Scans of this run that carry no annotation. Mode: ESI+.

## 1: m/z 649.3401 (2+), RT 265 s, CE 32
105.0660 <112> | 129.1023 <69> | 130.0500 <29> | 147.0765 <30> | 181.0612 <31> | 199.0714 <24> | 216.0978 <83> | 234.1088 <20> | 256.0898 <23> | 508.3198 <20> | 512.2430 <24> | 541.7948 <21> | 611.3137 <31> | 619.3911 <24> | 640.3340 <31> | 640.8300 <35> | 649.3403 <999> | 724.4019 <49> | 852.4935 <30> | 981.5364 <23> | 1082.5826 <49> | 1083.5823 <21>

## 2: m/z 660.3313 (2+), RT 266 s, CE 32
165.0656 <9> | 440.1748 <11> | 468.1689 <12> | 508.3252 <10> | 543.7797 <27> | 544.2812 <10> | 578.2979 <9> | 587.2947 <10> | 596.3006 <87> | 596.7982 <31> | 619.3906 <12> | 637.8184 <31> | 638.3210 <27> | 645.3264 <13> | 651.3204 <28> | 651.8188 <63> | 652.3204 <30> | 660.3315 <999> | 724.4283 <9> | 852.4861 <14> | 1169.6171 <9> | 1297.6671 <16>

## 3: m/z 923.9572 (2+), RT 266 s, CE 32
129.1026 <66> | 173.1291 <38> | 183.1130 <48> | 195.0882 <47> | 201.1229 <57> | 261.1570 <42> | 296.1974 <23> | 372.1886 <24> | 428.1799 <35> | 712.3775 <29> | 758.3449 <23> | 758.8289 <33> | 767.3597 <180> | 767.8501 <111> | 768.3349 <27> | 849.4452 <31> | 914.9900 <57> | 915.4436 <55> | 915.9382 <37> | 923.9504 <999> | 1533.6771 <45> | 1534.6842 <42>

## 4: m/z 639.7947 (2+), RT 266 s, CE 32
105.0660 <389> | 129.1024 <999> | 130.0499 <170> | 130.1057 <167> | 147.0765 <212> | 181.0610 <126> | 186.1240 <245> | 199.0710 <135> | 216.0977 <411> | 217.0946 <91> | 234.1083 <237> | 235.1123 <69> | 240.1352 <101> | 257.1595 <66> | 299.1355 <72> | 317.1453 <63> | 419.2257 <86> | 490.2616 <111> | 491.2677 <76> | 565.8176 <80> | 629.8454 <81> | 630.3421 <97>

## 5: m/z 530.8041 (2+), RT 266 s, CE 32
84.0808 <322> | 86.0964 <72> | 129.1024 <999> | 147.0767 <93> | 186.1239 <186> | 203.1026 <114> | 223.1086 <70> | 231.0964 <64> | 234.1088 <96> | 257.1603 <64> | 409.7043 <64> | 415.7645 <112> | 419.2235 <84> | 424.7104 <79> | 466.2462 <194> | 472.2632 <173> | 481.2518 <743> | 481.7529 <160> | 490.2618 <147> | 530.8045 <644> | 589.3312 <139> | 702.4134 <77>

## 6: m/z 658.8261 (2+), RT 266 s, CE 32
105.0661 <71> | 110.0711 <99> | 129.1023 <244> | 157.0973 <60> | 185.0926 <76> | 197.1023 <92> | 214.1258 <70> | 216.0971 <49> | 240.1344 <52> | 332.1452 <52> | 434.1864 <231> | 541.2781 <69> | 541.7823 <57> | 585.3019 <66> | 606.2940 <60> | 636.3127 <66> | 649.3107 <102> | 649.8051 <171> | 650.2913 <107> | 658.8193 <999> | 883.4479 <183> | 884.4699 <56>

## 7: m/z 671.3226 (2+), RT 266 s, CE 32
110.0711 <25> | 191.0405 <54> | 295.1033 <15> | 585.2963 <15> | 619.3382 <17> | 625.3016 <23> | 625.7950 <14> | 634.3010 <73> | 634.8043 <41> | 635.3146 <15> | 640.2997 <36> | 640.8052 <30> | 641.3260 <20> | 649.3069 <176> | 649.8094 <97> | 650.3107 <25> | 656.3196 <45> | 656.8161 <23> | 662.3185 <35> | 662.8232 <23> | 663.3254 <13> | 671.3225 <999>

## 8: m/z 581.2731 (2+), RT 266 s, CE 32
84.0445 <363> | 84.0808 <241> | 101.0706 <212> | 102.0553 <247> | 110.0717 <124> | 129.1025 <389> | 130.0502 <613> | 141.0659 <338> | 147.0766 <999> | 159.0767 <518> | 187.0722 <395> | 217.0809 <238> | 234.1085 <765> | 239.1495 <115> | 240.1350 <167> | 430.2023 <158> | 576.3029 <147> | 581.2787 <216> | 704.3582 <271> | 829.3739 <126> | 928.4410 <300> | 1015.4683 <161>

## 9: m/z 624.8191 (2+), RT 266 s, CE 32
101.0702 <133> | 110.0715 <467> | 129.1024 <276> | 131.0815 <78> | 141.0661 <62> | 159.0762 <90> | 164.1175 <206> | 173.1261 <62> | 201.1213 <117> | 216.0979 <70> | 234.1031 <60> | 242.1137 <68> | 560.3009 <74> | 602.2728 <177> | 602.7938 <300> | 603.2892 <131> | 607.2632 <73> | 624.8148 <999> | 778.8433 <218> | 779.3656 <98> | 781.4177 <72> | 815.8223 <64>

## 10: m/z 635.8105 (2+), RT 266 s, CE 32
110.0714 <999> | 129.1025 <273> | 209.1397 <146> | 290.8667 <100> | 626.3175 <141> | 626.7994 <105> | 627.2808 <105> | 796.2971 <119> | 936.7438 <101>

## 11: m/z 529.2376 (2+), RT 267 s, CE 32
102.0554 <28> | 112.0866 <26> | 166.1140 <26> | 171.0771 <26> | 175.1183 <32> | 222.6549 <39> | 287.1764 <35> | 408.7013 <112> | 409.2039 <28> | 414.7027 <57> | 415.2008 <25> | 423.7079 <135> | 424.2057 <44> | 441.7206 <25> | 456.7297 <25> | 465.2440 <264> | 465.7448 <97> | 471.2426 <101> | 471.7414 <54> | 480.2493 <999> | 480.7505 <400> | 529.2361 <99>

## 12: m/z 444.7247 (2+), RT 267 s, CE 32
72.0809 <999> | 84.0446 <607> | 84.0811 <334> | 101.0705 <241> | 102.0547 <239> | 118.0862 <248> | 129.1023 <962> | 181.0617 <213> | 226.0769 <268> | 226.1214 <175> | 239.1502 <237> | 240.1346 <299> | 336.1639 <197> | 337.1507 <574> | 354.1757 <191> | 355.1617 <353> | 361.2108 <223> | 372.1872 <193> | 471.2506 <139> | 472.2379 <209> | 477.2360 <173> | 489.2715 <195>

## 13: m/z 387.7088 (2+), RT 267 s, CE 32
70.0651 <96> | 84.0445 <165> | 86.0966 <82> | 90.0549 <78> | 102.0553 <91> | 112.0870 <53> | 115.0862 <59> | 175.1196 <48> | 202.1242 <46> | 241.0819 <27> | 258.6668 <77> | 288.2043 <52> | 313.1623 <51> | 322.1618 <120> | 322.6584 <44> | 323.1860 <55> | 331.1671 <257> | 331.6650 <55> | 369.6967 <38> | 378.7038 <229> | 379.2013 <115> | 387.7088 <999>

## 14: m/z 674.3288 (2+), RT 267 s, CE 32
101.0712 <57> | 129.1023 <131> | 181.0620 <34> | 216.0985 <30> | 239.1511 <30> | 240.1355 <46> | 284.0842 <32> | 337.1490 <47> | 355.1630 <106> | 373.1759 <35> | 465.2368 <29> | 477.2408 <59> | 552.2934 <155> | 552.7952 <54> | 576.3113 <107> | 609.8091 <51> | 665.3246 <306> | 665.8267 <165> | 674.3294 <999> | 691.3381 <118> | 819.4324 <79> | 947.4802 <69>

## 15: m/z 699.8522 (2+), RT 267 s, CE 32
110.0714 <120> | 127.0866 <35> | 129.1023 <47> | 130.0860 <25> | 141.1020 <45> | 147.1131 <30> | 169.0971 <41> | 186.1238 <211> | 214.1183 <80> | 234.1438 <37> | 239.1513 <18> | 321.1764 <44> | 458.2344 <19> | 486.2558 <49> | 690.8508 <52> | 691.3411 <65> | 691.8206 <18> | 699.8537 <999> | 941.4695 <30> | 971.4893 <36> | 1086.5255 <23> | 1185.6017 <24>

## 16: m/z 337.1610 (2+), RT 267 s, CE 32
60.0446 <51> | 70.0653 <161> | 84.0442 <115> | 84.0808 <793> | 86.0963 <51> | 102.0548 <51> | 112.0877 <47> | 116.0703 <264> | 129.1023 <999> | 130.1053 <48> | 139.0865 <54> | 195.1114 <51> | 197.1033 <185> | 214.1286 <127> | 222.1229 <58> | 223.1071 <62> | 240.1347 <54> | 331.8556 <76> | 386.2283 <220> | 386.7289 <56> | 442.2777 <420> | 443.2884 <59>

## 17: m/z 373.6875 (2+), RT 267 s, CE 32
55.0546 <90> | 70.0653 <41> | 72.0808 <999> | 73.0844 <31> | 112.0872 <37> | 115.0868 <35> | 148.0602 <23> | 169.0974 <86> | 187.1079 <211> | 215.1028 <121> | 239.1506 <62> | 241.1320 <34> | 259.0918 <27> | 287.1339 <24> | 373.6903 <28> | 403.2295 <26> | 416.1780 <44> | 433.2075 <40> | 532.2726 <250> | 533.2750 <47> | 647.2993 <180> | 648.3008 <41>

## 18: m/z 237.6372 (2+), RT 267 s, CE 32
59.2652 <50> | 73.0470 <128> | 86.0967 <142> | 88.0395 <137> | 91.0569 <65> | 107.0528 <83> | 146.0602 <68> | 159.0770 <50> | 192.1012 <59> | 204.9647 <52> | 206.9790 <54> | 207.0320 <62> | 207.0700 <217> | 222.9763 <100> | 223.0637 <999> | 224.0632 <155> | 225.0800 <52> | 246.1540 <50> | 255.0887 <53> | 288.2027 <91> | 308.1362 <64> | 359.2402 <63>

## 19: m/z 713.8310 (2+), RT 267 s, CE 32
101.0713 <21> | 110.0714 <29> | 129.1024 <56> | 324.0824 <29> | 519.7686 <49> | 520.2643 <29> | 550.2591 <23> | 563.2852 <229> | 563.7856 <114> | 564.2816 <24> | 576.3099 <48> | 577.2904 <33> | 612.2954 <24> | 620.8007 <116> | 621.3010 <70> | 670.3185 <43> | 670.8130 <26> | 696.3137 <23> | 704.8261 <41> | 705.3237 <43> | 713.8351 <999> | 851.3477 <24>

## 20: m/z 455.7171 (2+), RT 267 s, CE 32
70.0649 <196> | 72.0808 <490> | 84.0446 <302> | 84.0811 <722> | 86.0966 <189> | 110.0712 <999> | 116.0705 <130> | 129.1025 <795> | 130.0857 <164> | 136.0755 <297> | 152.0700 <186> | 156.0776 <177> | 168.1134 <181> | 196.1097 <128> | 251.1394 <260> | 279.1362 <230> | 397.1763 <132> | 446.2558 <286> | 446.7273 <242> | 455.7219 <357> | 486.2485 <202> | 543.7634 <400>

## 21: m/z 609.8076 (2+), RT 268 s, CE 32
101.0711 <80> | 110.0713 <42> | 129.1024 <125> | 226.1192 <40> | 239.1510 <35> | 240.1341 <45> | 244.1310 <40> | 272.1244 <33> | 355.1664 <34> | 465.2448 <33> | 465.7393 <31> | 477.2427 <50> | 552.2953 <68> | 552.7936 <30> | 576.3099 <80> | 600.8030 <39> | 601.2966 <74> | 601.7877 <28> | 609.8085 <999> | 691.3375 <100> | 692.3409 <29> | 819.4343 <73>

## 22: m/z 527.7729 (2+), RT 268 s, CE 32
84.0447 <254> | 84.0812 <287> | 86.0964 <122> | 101.0710 <113> | 102.0559 <72> | 110.0713 <999> | 129.1018 <271> | 136.0760 <243> | 147.0774 <73> | 156.0782 <87> | 165.0553 <73> | 201.1235 <129> | 231.1042 <61> | 301.1273 <75> | 442.7062 <69> | 509.7383 <125> | 517.7656 <114> | 518.2638 <104> | 518.7567 <85> | 519.2543 <105> | 522.2757 <72> | 527.7665 <751>

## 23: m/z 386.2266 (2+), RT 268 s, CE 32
70.0652 <58> | 84.0446 <27> | 84.0809 <76> | 116.0707 <62> | 129.1025 <126> | 136.0615 <63> | 162.0777 <81> | 163.0801 <33> | 188.0573 <28> | 192.0531 <43> | 197.1029 <31> | 206.0660 <44> | 208.0719 <29> | 226.1739 <32> | 234.0616 <58> | 235.0672 <33> | 236.0671 <55> | 252.0730 <695> | 253.0753 <512> | 254.0776 <999> | 377.2239 <26> | 442.2781 <73>

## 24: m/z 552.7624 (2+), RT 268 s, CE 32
84.0445 <529> | 84.0808 <202> | 101.0711 <267> | 102.0553 <191> | 129.1024 <419> | 130.0501 <631> | 147.0766 <999> | 181.0612 <141> | 199.0714 <174> | 217.0824 <245> | 226.1184 <114> | 234.1086 <653> | 239.1514 <124> | 240.1363 <165> | 337.1509 <214> | 355.1613 <599> | 383.1551 <205> | 552.7701 <302> | 576.3005 <185> | 704.3576 <188> | 754.3421 <178> | 853.4016 <174>

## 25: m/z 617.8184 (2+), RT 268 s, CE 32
86.0965 <118> | 101.0711 <90> | 110.0717 <59> | 129.0681 <48> | 129.1023 <204> | 130.0501 <541> | 145.0609 <61> | 147.0766 <999> | 201.0866 <56> | 216.1382 <50> | 218.1134 <169> | 275.1334 <75> | 362.1662 <178> | 458.2610 <41> | 586.3179 <43> | 608.8127 <53> | 617.8159 <212> | 687.3649 <44> | 873.4704 <70> | 960.4592 <39> | 1088.5592 <100> | 1089.5521 <51>

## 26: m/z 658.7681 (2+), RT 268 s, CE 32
110.0715 <999> | 129.1023 <119> | 130.0503 <64> | 147.0766 <94> | 197.1028 <76> | 225.0975 <85> | 254.1247 <106> | 284.1349 <73> | 497.2576 <92> | 571.2964 <62> | 610.3109 <95> | 625.3536 <84> | 643.2808 <368> | 644.2961 <68> | 653.0016 <88> | 653.3314 <244> | 653.6625 <127> | 753.4143 <101> | 756.3630 <104> | 869.4502 <62> | 882.4532 <89> | 956.4802 <81>

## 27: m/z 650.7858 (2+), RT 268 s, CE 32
110.0716 <360> | 121.0288 <177> | 126.0551 <191> | 129.1024 <883> | 145.0604 <197> | 157.0979 <237> | 185.0919 <264> | 186.0817 <224> | 193.0825 <190> | 201.1242 <295> | 232.0913 <211> | 240.1350 <238> | 274.0917 <278> | 434.1877 <999> | 598.3076 <220> | 618.3289 <235> | 641.7972 <383> | 642.3030 <248> | 754.3887 <195> | 825.4496 <263> | 867.4685 <687> | 868.4743 <228>

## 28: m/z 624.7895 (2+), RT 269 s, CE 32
101.0708 <75> | 102.0547 <49> | 110.0715 <133> | 112.0869 <58> | 125.0710 <55> | 129.1019 <82> | 141.0663 <69> | 143.0819 <49> | 159.0769 <69> | 164.1197 <43> | 173.0913 <91> | 187.0729 <55> | 216.0963 <96> | 572.2719 <44> | 579.2793 <128> | 579.7849 <50> | 587.7948 <149> | 588.3063 <52> | 594.2881 <222> | 594.7853 <77> | 602.8004 <999> | 603.2958 <477>

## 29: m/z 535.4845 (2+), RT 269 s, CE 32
84.0445 <115> | 86.0964 <127> | 110.0714 <999> | 171.1494 <510> | 187.1101 <98> | 199.1436 <130> | 225.0957 <110> | 239.1528 <96> | 243.1105 <131> | 378.6832 <159> | 436.1987 <78> | 468.7480 <154> | 482.7476 <199> | 483.2485 <118> | 486.2642 <121> | 491.7494 <79> | 514.2617 <82> | 526.2599 <261> | 526.7598 <134> | 756.3577 <124> | 827.4194 <125> | 871.3911 <202>

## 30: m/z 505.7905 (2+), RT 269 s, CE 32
70.0652 <36> | 84.0808 <138> | 116.0706 <90> | 129.1023 <338> | 130.1061 <17> | 141.1024 <18> | 197.1030 <26> | 214.1231 <20> | 216.1350 <18> | 222.1233 <38> | 240.1340 <46> | 386.2281 <39> | 391.7168 <40> | 434.2669 <35> | 442.2775 <75> | 448.2577 <35> | 457.2639 <25> | 496.7840 <21> | 505.7912 <999> | 570.3696 <23> | 657.3983 <18> | 771.4340 <45>

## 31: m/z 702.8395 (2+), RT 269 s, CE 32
101.0710 <28> | 110.0715 <260> | 129.1020 <68> | 141.0657 <37> | 159.0770 <25> | 240.1348 <29> | 355.1654 <30> | 411.2328 <24> | 477.2400 <42> | 552.2960 <109> | 552.8001 <25> | 576.3127 <60> | 609.8027 <56> | 610.3074 <39> | 691.3379 <61> | 693.8339 <28> | 694.3351 <34> | 702.8428 <999> | 819.4297 <54> | 947.4794 <53> | 964.4901 <57> | 965.5029 <77>

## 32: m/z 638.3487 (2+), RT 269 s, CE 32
105.0661 <138> | 110.0714 <515> | 111.0740 <34> | 129.1022 <394> | 130.0500 <60> | 147.0766 <57> | 164.1199 <50> | 171.1138 <33> | 186.1245 <89> | 209.1399 <89> | 216.0984 <123> | 231.1000 <33> | 234.1090 <100> | 237.1380 <63> | 257.1635 <33> | 302.8013 <36> | 419.2187 <41> | 490.2628 <56> | 629.3398 <58> | 629.8351 <56> | 630.3161 <47> | 638.3444 <999>

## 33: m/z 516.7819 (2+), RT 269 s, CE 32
74.0599 <16> | 84.0443 <51> | 84.0810 <62> | 86.0965 <64> | 101.0703 <22> | 102.0552 <17> | 110.0716 <92> | 116.0708 <41> | 129.1024 <88> | 133.0611 <15> | 188.0716 <20> | 402.7126 <22> | 411.7180 <14> | 468.2571 <56> | 468.7591 <18> | 507.7704 <16> | 508.2664 <31> | 512.2387 <18> | 516.7822 <999> | 611.3315 <18> | 1010.5703 <25> | 1011.5591 <15>

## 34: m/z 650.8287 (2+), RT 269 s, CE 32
106.0500 <53> | 129.1024 <285> | 145.0610 <75> | 157.0977 <90> | 175.0720 <56> | 185.0924 <102> | 186.0864 <62> | 193.0820 <71> | 214.0810 <52> | 232.0923 <71> | 240.1343 <99> | 329.1475 <60> | 416.1780 <52> | 434.1879 <379> | 569.3033 <55> | 598.3097 <73> | 641.8240 <72> | 642.3216 <58> | 650.8285 <999> | 754.3878 <59> | 867.4695 <239> | 868.4688 <72>

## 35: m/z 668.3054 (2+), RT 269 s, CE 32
101.0711 <514> | 102.0549 <296> | 106.0500 <380> | 129.1023 <630> | 141.0659 <565> | 159.0766 <763> | 175.0717 <400> | 187.0715 <696> | 193.0823 <999> | 216.0981 <648> | 240.1360 <271> | 303.1302 <327> | 355.1624 <273> | 430.1929 <284> | 572.2678 <268> | 615.7831 <347> | 659.7945 <280> | 668.3091 <757> | 878.4254 <256> | 928.4395 <533> | 1015.4720 <265> | 1143.5381 <311>

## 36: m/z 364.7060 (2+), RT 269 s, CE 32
70.0652 <76> | 82.0652 <36> | 84.0445 <70> | 86.0966 <91> | 102.0553 <44> | 110.0590 <66> | 112.0875 <52> | 128.0710 <82> | 166.1137 <57> | 175.1190 <37> | 222.6560 <88> | 230.6347 <77> | 257.1127 <26> | 286.6417 <51> | 287.1785 <131> | 287.6808 <25> | 299.6560 <28> | 308.1640 <416> | 308.6654 <93> | 343.1838 <58> | 356.1918 <47> | 364.7062 <999>

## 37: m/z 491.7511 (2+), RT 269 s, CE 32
70.0653 <58> | 72.0809 <752> | 86.0965 <37> | 110.0715 <301> | 156.0770 <319> | 171.1492 <379> | 187.1077 <64> | 187.1443 <43> | 199.1443 <110> | 239.1516 <56> | 267.1079 <42> | 314.1713 <41> | 335.1696 <142> | 392.6811 <52> | 442.2156 <86> | 491.7513 <999> | 532.2709 <59> | 647.3026 <52> | 669.3326 <112> | 784.3592 <205> | 785.3601 <54> | 827.4249 <53>

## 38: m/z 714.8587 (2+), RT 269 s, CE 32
129.1023 <165> | 130.0501 <164> | 147.0764 <243> | 157.0981 <32> | 185.0930 <34> | 186.0881 <36> | 217.0820 <48> | 234.1085 <155> | 240.1353 <47> | 329.1451 <32> | 562.2472 <272> | 563.2507 <52> | 569.3061 <56> | 675.3307 <41> | 696.8438 <32> | 705.8599 <48> | 706.3472 <58> | 706.8324 <32> | 714.8616 <999> | 754.3855 <58> | 867.4705 <205> | 868.4661 <76>

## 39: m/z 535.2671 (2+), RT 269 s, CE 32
84.0445 <60> | 84.0806 <66> | 86.0962 <84> | 110.0713 <583> | 129.1022 <66> | 171.1487 <237> | 187.1084 <50> | 199.1454 <56> | 225.0990 <53> | 243.1098 <56> | 378.6858 <97> | 468.7473 <71> | 482.7458 <122> | 483.2444 <53> | 486.2627 <49> | 514.2639 <48> | 526.2621 <173> | 526.7625 <52> | 535.2671 <999> | 756.3721 <63> | 827.4291 <66> | 871.3998 <106>

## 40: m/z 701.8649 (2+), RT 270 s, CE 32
110.0715 <763> | 111.0750 <31> | 129.1022 <79> | 223.1557 <37> | 411.2357 <82> | 416.2615 <47> | 439.2296 <78> | 477.2349 <34> | 482.7574 <33> | 551.2811 <32> | 552.2932 <65> | 576.3086 <39> | 609.8124 <77> | 659.3419 <35> | 691.3262 <46> | 693.3467 <45> | 693.8134 <34> | 701.8726 <999> | 796.3907 <32> | 947.4734 <48> | 964.4952 <299> | 965.4897 <132>

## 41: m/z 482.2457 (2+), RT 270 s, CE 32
70.0653 <649> | 74.0601 <59> | 84.0445 <121> | 84.0808 <170> | 86.0965 <325> | 101.0710 <201> | 105.0662 <82> | 110.0715 <212> | 129.1024 <303> | 142.1229 <82> | 157.0975 <90> | 187.1443 <999> | 188.1474 <80> | 215.1393 <125> | 216.0980 <65> | 428.7117 <185> | 428.9619 <151> | 536.2654 <95> | 536.5980 <71> | 571.2838 <318> | 571.6117 <302> | 571.9391 <109>

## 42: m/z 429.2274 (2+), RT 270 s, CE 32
60.0448 <151> | 70.0653 <943> | 84.0443 <353> | 84.0809 <406> | 86.0965 <512> | 88.0397 <61> | 101.0708 <100> | 102.0550 <81> | 105.0660 <150> | 106.0501 <110> | 110.0714 <320> | 129.1024 <570> | 132.1017 <61> | 157.0979 <83> | 181.0608 <119> | 216.0973 <100> | 226.1204 <56> | 244.1285 <81> | 372.6896 <166> | 373.1852 <87> | 420.2170 <63> | 429.2281 <999>

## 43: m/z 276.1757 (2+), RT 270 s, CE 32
56.3918 <76> | 84.0810 <91> | 85.0286 <253> | 95.7130 <78> | 100.1122 <999> | 110.0715 <88> | 113.9414 <92> | 114.9467 <84> | 184.0534 <169> | 244.1691 <260> | 253.1740 <347> | 262.8979 <105>

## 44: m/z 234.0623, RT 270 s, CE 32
99.0075 <23> | 121.0513 <21> | 136.0376 <17> | 136.0620 <537> | 136.0975 <13> | 145.0500 <36> | 148.0622 <113> | 162.0776 <110> | 188.0574 <55> | 192.0517 <586> | 206.0688 <39> | 216.0532 <63> | 234.0625 <999>

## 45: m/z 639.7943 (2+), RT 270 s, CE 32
101.0712 <685> | 105.0657 <295> | 106.0502 <406> | 110.0713 <336> | 129.1024 <748> | 175.0715 <421> | 181.0603 <329> | 193.0819 <999> | 199.0716 <272> | 216.0969 <639> | 227.0648 <349> | 268.0924 <227> | 284.0902 <228> | 303.1281 <333> | 337.1487 <451> | 355.1618 <913> | 383.1564 <334> | 511.2154 <230> | 578.2645 <262> | 630.7892 <257> | 754.3319 <325> | 853.4019 <345>

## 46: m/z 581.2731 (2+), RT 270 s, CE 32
84.0444 <373> | 84.0809 <207> | 101.0708 <207> | 102.0544 <240> | 110.0716 <157> | 129.1031 <329> | 130.0501 <597> | 141.0663 <337> | 145.0610 <139> | 147.0767 <999> | 159.0766 <510> | 187.0714 <341> | 217.0834 <226> | 234.1079 <684> | 239.1514 <141> | 355.1589 <151> | 488.2432 <238> | 572.2591 <151> | 576.2949 <191> | 581.2748 <494> | 704.3484 <168> | 928.4377 <252>

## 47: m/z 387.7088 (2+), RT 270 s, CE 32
70.0657 <374> | 84.0446 <780> | 84.0810 <442> | 86.0967 <410> | 129.0663 <274> | 129.1042 <396> | 240.0997 <472> | 252.0728 <428> | 253.0770 <757> | 254.0791 <671> | 255.0803 <999> | 370.2089 <429> | 387.7098 <956> | 477.9577 <270> | 504.7635 <252> | 528.1354 <283> | 648.6989 <246>

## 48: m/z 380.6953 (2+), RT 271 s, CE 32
72.0809 <999> | 84.0808 <155> | 88.0395 <224> | 101.0709 <86> | 118.0862 <104> | 127.0506 <77> | 129.1023 <549> | 145.0614 <106> | 173.0558 <132> | 209.0934 <63> | 222.1237 <60> | 226.1194 <178> | 239.1506 <164> | 240.1342 <192> | 244.1293 <100> | 272.1242 <86> | 294.6732 <78> | 355.1645 <95> | 361.2063 <109> | 471.2540 <103> | 472.2427 <128> | 489.2700 <161>

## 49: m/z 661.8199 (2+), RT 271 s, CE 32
129.1025 <144> | 187.1444 <22> | 222.1249 <17> | 240.1332 <24> | 272.0876 <15> | 359.1201 <13> | 434.1870 <15> | 456.1667 <54> | 542.2623 <13> | 569.2758 <25> | 609.2986 <18> | 618.3109 <17> | 652.8134 <36> | 653.3123 <29> | 661.8201 <999> | 667.3039 <14> | 754.3417 <55> | 755.3441 <17> | 861.4579 <32> | 867.4578 <13> | 889.4526 <13> | 1083.5226 <23>

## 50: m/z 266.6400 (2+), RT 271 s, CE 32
69.0701 <158> | 84.0445 <618> | 86.0965 <999> | 99.0548 <84> | 101.0710 <557> | 117.0656 <114> | 127.0504 <114> | 129.0661 <139> | 132.1023 <164> | 145.0603 <163> | 197.1293 <136> | 198.0948 <95> | 217.6051 <72> | 226.6104 <227> | 235.1242 <250> | 235.6251 <66> | 240.0972 <164> | 243.1337 <69> | 255.1085 <115> | 273.1194 <83> | 308.1600 <77> | 366.1389 <85>

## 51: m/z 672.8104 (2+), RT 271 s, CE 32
110.0712 <86> | 126.0544 <17> | 129.1020 <34> | 144.0658 <16> | 274.0942 <28> | 620.2897 <16> | 629.2982 <97> | 629.7960 <41> | 641.8111 <24> | 654.7691 <35> | 655.2860 <21> | 662.8132 <17> | 663.8018 <55> | 664.2989 <42> | 672.8099 <999> | 679.8439 <25> | 680.3597 <16> | 748.3638 <18> | 781.3950 <18> | 825.4473 <16> | 861.4579 <18> | 1322.6522 <16>

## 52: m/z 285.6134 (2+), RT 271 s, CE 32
84.0444 <169> | 84.0804 <120> | 86.0965 <819> | 101.0705 <75> | 112.1122 <66> | 129.1387 <76> | 168.5528 <77> | 173.0928 <161> | 183.0652 <76> | 197.0642 <121> | 206.0691 <170> | 206.5629 <109> | 220.0666 <128> | 229.0735 <151> | 248.0967 <201> | 270.6071 <66> | 276.6082 <186> | 277.1047 <79> | 285.6134 <999> | 312.1000 <104> | 383.1364 <150> | 427.1210 <163>

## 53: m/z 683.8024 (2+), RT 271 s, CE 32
101.0718 <117> | 110.0716 <999> | 111.0750 <90> | 126.0554 <237> | 129.1032 <336> | 130.0498 <186> | 138.0547 <154> | 144.0660 <183> | 147.0768 <164> | 156.0776 <159> | 186.0762 <152> | 201.1247 <224> | 204.0845 <156> | 229.1201 <141> | 486.3377 <82> | 674.3000 <91> | 674.8089 <119> | 683.8089 <633> | 740.7245 <130> | 808.7343 <126> | 1110.5571 <112> | 1111.0687 <116>

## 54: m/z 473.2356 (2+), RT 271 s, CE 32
72.0810 <847> | 84.0444 <509> | 84.0811 <442> | 86.0959 <179> | 87.0560 <305> | 101.0709 <210> | 102.0552 <453> | 110.0712 <391> | 118.0862 <342> | 124.0393 <224> | 129.1022 <893> | 141.0659 <855> | 159.0766 <999> | 172.0710 <208> | 187.0719 <802> | 226.1180 <190> | 239.1506 <311> | 240.1340 <351> | 271.1407 <222> | 355.1618 <241> | 361.2163 <324> | 489.2650 <206>

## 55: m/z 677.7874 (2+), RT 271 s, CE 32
110.0712 <592> | 129.1025 <458> | 138.0552 <107> | 141.0666 <129> | 159.0770 <180> | 193.0808 <141> | 222.1228 <106> | 240.1367 <128> | 302.8039 <129> | 536.7297 <160> | 563.2297 <115> | 594.2354 <145> | 594.7421 <124> | 659.7778 <130> | 660.3036 <141> | 663.2611 <124> | 668.3048 <253> | 668.7914 <313> | 669.2839 <252> | 677.7814 <372> | 687.2788 <999> | 687.7808 <421>

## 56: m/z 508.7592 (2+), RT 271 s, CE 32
72.0810 <420> | 84.0446 <403> | 84.0808 <208> | 86.0961 <304> | 101.0710 <197> | 110.0718 <999> | 121.0288 <111> | 126.0544 <74> | 129.1029 <460> | 130.0499 <141> | 136.0763 <137> | 142.1105 <73> | 145.0629 <72> | 147.0779 <112> | 156.0786 <97> | 159.0772 <136> | 186.0822 <75> | 187.1094 <82> | 187.1438 <97> | 201.1231 <146> | 244.1383 <73> | 499.1942 <76>

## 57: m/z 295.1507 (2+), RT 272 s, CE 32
60.0448 <85> | 84.0446 <878> | 86.0966 <999> | 87.0555 <192> | 101.0712 <190> | 115.0507 <302> | 129.0661 <148> | 132.1021 <364> | 184.0728 <91> | 197.1293 <197> | 198.0867 <144> | 201.0978 <158> | 202.0804 <126> | 216.0989 <108> | 240.0988 <93> | 243.1365 <131> | 246.1165 <258> | 255.1218 <246> | 263.6351 <116> | 312.1299 <172> | 313.1172 <105> | 330.1436 <89>

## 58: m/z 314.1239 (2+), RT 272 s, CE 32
72.0809 <47> | 84.0448 <70> | 86.0965 <539> | 155.5456 <51> | 170.5502 <193> | 226.0660 <92> | 227.0441 <54> | 234.5797 <203> | 235.0720 <431> | 235.5720 <66> | 248.5760 <115> | 249.0700 <185> | 257.5821 <799> | 258.0843 <162> | 305.6093 <72> | 310.0825 <62> | 314.1237 <999> | 338.0734 <67> | 369.1195 <85> | 440.1596 <47> | 484.1450 <87> | 514.1588 <89>

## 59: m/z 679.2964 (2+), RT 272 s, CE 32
101.0711 <28> | 102.0552 <43> | 124.0392 <23> | 129.1019 <37> | 141.0658 <74> | 159.0767 <80> | 187.0716 <38> | 193.0817 <21> | 430.1546 <24> | 528.7515 <70> | 529.2332 <65> | 550.2638 <21> | 586.2664 <105> | 586.7586 <38> | 626.7780 <22> | 644.2500 <20> | 661.7821 <24> | 670.2894 <38> | 670.7892 <32> | 679.2964 <999> | 900.3943 <23> | 1171.5299 <18>

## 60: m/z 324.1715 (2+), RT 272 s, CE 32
56.0498 <260> | 70.0652 <159> | 74.0601 <999> | 84.0444 <600> | 86.0965 <200> | 101.0715 <113> | 102.0549 <184> | 140.0703 <204> | 168.0656 <148> | 175.1196 <169> | 185.0923 <162> | 203.1024 <539> | 231.0979 <229> | 271.1761 <101> | 284.6403 <136> | 288.2038 <129> | 304.1617 <329> | 315.1671 <102> | 417.2451 <751> | 418.2484 <133> | 433.2041 <155> | 546.2889 <405>

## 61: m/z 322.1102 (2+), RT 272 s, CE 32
84.0445 <486> | 86.0965 <900> | 87.0554 <118> | 101.0711 <479> | 132.1020 <177> | 169.5310 <179> | 178.5366 <132> | 214.0548 <263> | 242.5656 <819> | 243.0159 <100> | 243.0646 <207> | 247.5579 <132> | 256.5629 <999> | 257.0626 <234> | 313.1056 <93> | 313.5981 <199> | 322.1096 <536> | 326.0539 <141> | 338.0544 <101> | 354.0489 <547> | 366.0497 <138> | 384.0635 <94>

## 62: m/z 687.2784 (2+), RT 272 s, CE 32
101.0708 <35> | 102.0549 <23> | 129.1024 <62> | 141.0666 <38> | 159.0763 <34> | 216.0965 <28> | 327.1296 <27> | 440.6951 <24> | 493.2172 <37> | 527.7235 <24> | 536.7338 <177> | 537.2343 <53> | 585.2424 <39> | 585.7468 <28> | 594.2474 <159> | 594.7430 <62> | 634.7679 <26> | 669.2626 <27> | 669.7661 <42> | 678.2791 <118> | 678.7755 <58> | 687.2811 <999>

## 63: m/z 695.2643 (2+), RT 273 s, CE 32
101.0710 <208> | 102.0548 <147> | 106.0501 <184> | 110.0715 <995> | 129.1024 <999> | 141.0665 <200> | 187.0710 <190> | 195.0791 <432> | 216.0974 <194> | 217.0820 <217> | 226.1577 <173> | 306.1443 <181> | 602.2482 <172> | 624.2877 <300> | 656.6338 <163> | 660.3015 <169> | 686.2559 <265> | 686.7645 <145> | 688.6453 <266> | 688.9724 <631> | 689.3050 <384> | 689.6339 <157>

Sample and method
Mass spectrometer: Thermo Q Exactive HF-X Orbitrap
Study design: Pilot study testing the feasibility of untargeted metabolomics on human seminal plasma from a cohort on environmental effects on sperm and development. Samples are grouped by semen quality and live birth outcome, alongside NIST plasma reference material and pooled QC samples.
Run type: pooled QC
Sample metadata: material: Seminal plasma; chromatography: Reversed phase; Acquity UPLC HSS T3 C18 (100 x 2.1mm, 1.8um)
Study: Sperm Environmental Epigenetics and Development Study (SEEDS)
